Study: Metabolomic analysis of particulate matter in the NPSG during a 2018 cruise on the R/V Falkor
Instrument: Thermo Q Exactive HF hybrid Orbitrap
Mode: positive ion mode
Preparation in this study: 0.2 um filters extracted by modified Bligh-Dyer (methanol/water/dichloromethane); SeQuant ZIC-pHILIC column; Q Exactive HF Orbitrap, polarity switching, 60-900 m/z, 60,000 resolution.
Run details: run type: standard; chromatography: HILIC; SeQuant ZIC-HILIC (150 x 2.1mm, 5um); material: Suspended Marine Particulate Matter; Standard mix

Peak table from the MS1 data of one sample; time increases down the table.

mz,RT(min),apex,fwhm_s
196.961,17.70,3.6e4,32
122.689,17.70,3.1e4,8
149.133,17.70,2.7e4,40
232.984,17.73,4.8e4,210
301.165,17.73,3.8e4,53
499.952,17.73,3.7e4,17
173.117,17.73,3.6e4,35
108.081,17.73,3.1e4,39
102.029,17.73,2.8e4,10
140.107,17.73,2.5e4,9
604.895,17.73,2.5e4,7
178.023,17.73,2.4e4,7
341.196,17.73,2.3e4,13
100.040,17.75,3.7e4,90
269.175,17.75,2.6e4,13
257.933,17.76,3.8e4,12
171.959,17.76,3.7e4,7
500.949,17.76,3.6e4,104
178.123,17.76,3.6e4,10
92.071,17.76,3.1e4,20
132.066,17.76,2.6e4,17
65.012,17.76,2.3e4,6
354.978,17.78,2.9e4,18
191.957,17.79,3.3e4,15
139.087,17.79,2.5e4,6
122.968,17.81,3.7e4,12
240.986,17.81,2.9e4,5
192.954,17.82,3.1e4,8
105.066,17.84,2.9e4,16
437.997,17.85,5.5e4,196
364.233,17.85,3.8e4,40
128.082,17.85,2.7e4,18
99.092,17.87,2.7e4,35
279.001,17.88,4.0e4,204
243.207,17.88,3.8e4,7
649.883,17.88,3.7e4,27
123.112,17.88,3.7e4,14
156.991,17.88,3.5e4,36
183.036,17.88,3.2e4,13
228.123,17.88,3.0e4,7
